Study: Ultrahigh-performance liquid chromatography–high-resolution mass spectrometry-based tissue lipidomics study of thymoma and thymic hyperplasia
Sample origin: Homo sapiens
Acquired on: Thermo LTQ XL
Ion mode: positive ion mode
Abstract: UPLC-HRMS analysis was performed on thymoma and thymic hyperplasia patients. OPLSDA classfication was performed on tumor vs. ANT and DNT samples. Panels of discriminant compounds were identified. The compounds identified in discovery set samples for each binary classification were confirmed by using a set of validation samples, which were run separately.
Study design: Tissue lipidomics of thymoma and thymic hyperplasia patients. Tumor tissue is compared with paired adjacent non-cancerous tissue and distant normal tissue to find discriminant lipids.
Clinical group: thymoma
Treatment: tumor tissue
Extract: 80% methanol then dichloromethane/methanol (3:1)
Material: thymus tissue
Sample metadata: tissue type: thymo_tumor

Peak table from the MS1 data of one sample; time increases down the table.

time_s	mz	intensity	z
1018	839.743	1.1e4	-
1018	221.915	1.1e4	-
1018	617.945	1.0e4	-
1019	931.840	4.3e4	1
1019	283.741	3.4e4	-
1019	225.203	2.3e4	2
1019	921.726	1.7e4	1
1019	874.529	1.6e4	2
1019	901.863	1.6e4	-
1019	875.950	1.5e4	-
1019	875.933	1.4e4	-
1019	225.454	1.3e4	-
1019	875.089	1.3e4	2
1019	218.824	1.3e4	-
1019	875.052	1.3e4	-
1019	875.107	1.2e4	2
1019	212.195	1.2e4	-
1019	175.163	9.9e3	-
1019	198.728	9.5e3	-
1020	103.205	1.0e5	-
1020	879.738	7.2e4	1
1020	218.699	4.2e4	2
1020	198.734	3.0e4	-
1020	904.842	3.0e4	-
1020	218.950	2.2e4	-
1020	915.808	1.7e4	-
1020	901.703	1.5e4	1
1020	852.776	1.3e4	-
1020	875.121	1.3e4	2
1020	918.808	9.2e3	-
1021	900.759	8.6e4	1
1021	900.848	7.3e4	1
1021	875.734	6.2e4	1
1021	901.761	5.7e4	1
1021	103.316	5.4e4	-
1021	905.752	4.1e4	1
1021	895.712	3.5e4	1
1021	273.493	3.4e4	-
1021	100.537	2.7e4	-
1021	901.745	2.6e4	-
1021	849.734	2.5e4	-
1021	903.851	2.3e4	-
1021	794.929	2.1e4	-
1021	904.798	2.0e4	-
1021	900.931	2.0e4	1
1021	957.864	1.9e4	1
1021	901.874	1.8e4	1
1021	900.665	1.6e4	1
1021	875.634	1.6e4	-
1021	874.540	1.5e4	-
1021	827.709	1.3e4	-
1021	874.460	1.2e4	2
1021	874.517	1.1e4	2
1021	617.932	1.1e4	-
1021	822.796	9.5e3	-
1022	874.863	7.3e4	1
1022	874.705	5.3e4	1
1022	196.859	4.7e4	-
1022	875.867	4.5e4	1
1022	900.882	3.6e4	1
1022	841.847	2.9e4	1
1022	848.726	2.4e4	-
1022	853.724	2.2e4	1
1022	848.842	2.1e4	1
1022	198.739	1.4e4	-
1022	900.692	1.3e4	-
1023	815.832	1.5e4	-
1024	718.648	2.0e4	1
1024	502.314	9.8e3	-
1025	502.291	3.3e4	-
1025	978.844	1.5e4	1
1025	102.981	2.8e4	-
1026	980.860	3.6e4	1
1027	942.844	2.2e4	1
1027	1176.926	1.0e4	1
1028	914.814	5.7e4	1
1028	436.341	5.4e4	-
1028	101.872	1.3e4	-
1028	196.855	1.2e4	-
1030	324.216	7.1e4	-
1030	829.723	1.2e4	1
1030	982.867	9.8e3	-
1031	774.541	2.0e4	1
1032	1178.941	1.4e4	-
1033	748.526	7.8e4	1
1033	876.713	2.2e4	-
1034	1152.927	8.1e4	1
1034	876.732	3.1e4	1
1034	198.732	1.2e4	-
1035	544.338	5.3e4	1
1035	100.761	2.1e4	-
1035	850.829	2.1e4	-
1035	905.801	1.1e4	-
1035	859.777	1.0e4	-
1035	877.060	9.7e3	1
1036	903.851	3.1e4	-
1036	877.859	3.0e4	1
1036	196.857	2.9e4	-
1036	903.771	2.8e4	1
1036	219.203	2.5e4	2
1036	877.721	1.9e4	1
1036	225.707	1.5e4	-
1036	198.742	1.4e4	-
1036	906.813	1.1e4	-
1036	928.856	1.0e4	-
1036	877.044	1.0e4	-
1037	103.429	1.0e5	-
1037	877.779	5.1e4	1
1037	283.741	2.7e4	-
1037	856.743	2.0e4	-
1037	219.454	1.3e4	-
1037	794.939	1.2e4	-
1037	429.114	1.1e4	-
1037	198.739	9.4e3	-
1038	528.306	8.8e4	1
1038	881.754	7.4e4	1
1038	956.860	6.9e4	1
1038	103.540	6.0e4	-
1038	855.740	2.2e4	-
1038	897.728	2.2e4	1
1038	198.735	2.0e4	-
1038	881.823	1.8e4	-
1038	902.887	1.8e4	1
1038	923.742	1.8e4	1
1038	876.976	1.4e4	-
1038	902.938	1.3e4	1
1038	876.611	1.1e4	3
1039	907.768	4.0e4	1
1039	196.860	3.1e4	-
1039	858.789	2.7e4	-
1039	1128.926	1.6e4	1
1039	273.493	1.5e4	-
1039	902.908	1.5e4	1
1039	520.337	1.1e4	-
1040	832.773	1.5e4	1
1040	572.254	1.5e4	1
1040	840.791	1.4e4	-
1040	980.862	1.2e4	1
1040	1110.879	9.5e3	1
1042	860.804	1.4e4	1
1042	982.876	1.4e4	1
1044	478.291	5.8e4	1
1044	944.860	2.5e4	1
1044	700.525	1.7e4	1
1045	916.830	5.4e4	1
1045	834.789	1.3e4	1
1045	726.542	1.0e4	-
1046	504.306	2.5e4	1
1046	738.541	2.4e4	1
1046	857.754	1.9e4	1
1049	776.557	5.2e4	1
1050	100.650	1.1e5	-
1050	103.429	3.0e4	-
1050	1180.958	2.0e4	1
1050	103.541	1.6e4	-
1052	100.762	8.5e4	-
1052	103.653	8.2e4	-
1052	103.764	4.8e4	-
1052	909.785	3.3e4	1
1052	1130.942	1.8e4	1
1052	196.859	1.3e4	-
1052	925.758	1.1e4	1
1053	100.874	2.8e4	-
1053	778.572	2.6e4	1
1053	496.338	2.5e4	1
1053	883.770	1.8e4	1
1053	522.353	9.2e3	1
1054	1104.926	3.5e4	1
1054	904.791	1.8e4	1
1054	905.875	1.7e4	1
1054	932.897	9.6e3	1
1055	860.804	1.4e4	1
1056	572.254	1.0e4	-
1057	728.557	3.3e4	1
1057	196.861	1.1e4	-
1057	454.291	9.6e3	-
1058	118.086	9.9e4	-
1058	836.803	1.4e4	1
1059	866.815	3.4e4	1
1059	862.820	1.6e4	1
1059	888.835	9.2e3	1
1060	132.101	9.1e4	-
1060	116.143	6.7e4	-
1060	892.831	6.4e4	1
1060	918.845	3.8e4	1
1060	478.291	2.4e4	-
1060	502.496	1.4e4	1
1061	920.861	3.2e4	1
1061	946.876	2.0e4	1
1062	100.986	2.8e4	-
1062	101.098	1.5e4	-
1062	885.785	1.2e4	1
1062	504.306	1.0e4	1
1064	530.322	8.3e4	1
1064	780.588	2.9e4	1
1067	118.086	1.0e5	-
1067	960.893	6.8e4	1
1067	986.908	1.4e4	1
1068	100.762	3.5e4	-
1068	100.874	2.0e4	-
1068	103.877	1.9e4	-
1071	504.512	9.4e4	1
1071	730.572	2.3e4	1
1071	530.527	2.1e4	1
1071	240.268	1.9e4	-
1071	935.921	1.3e4	1
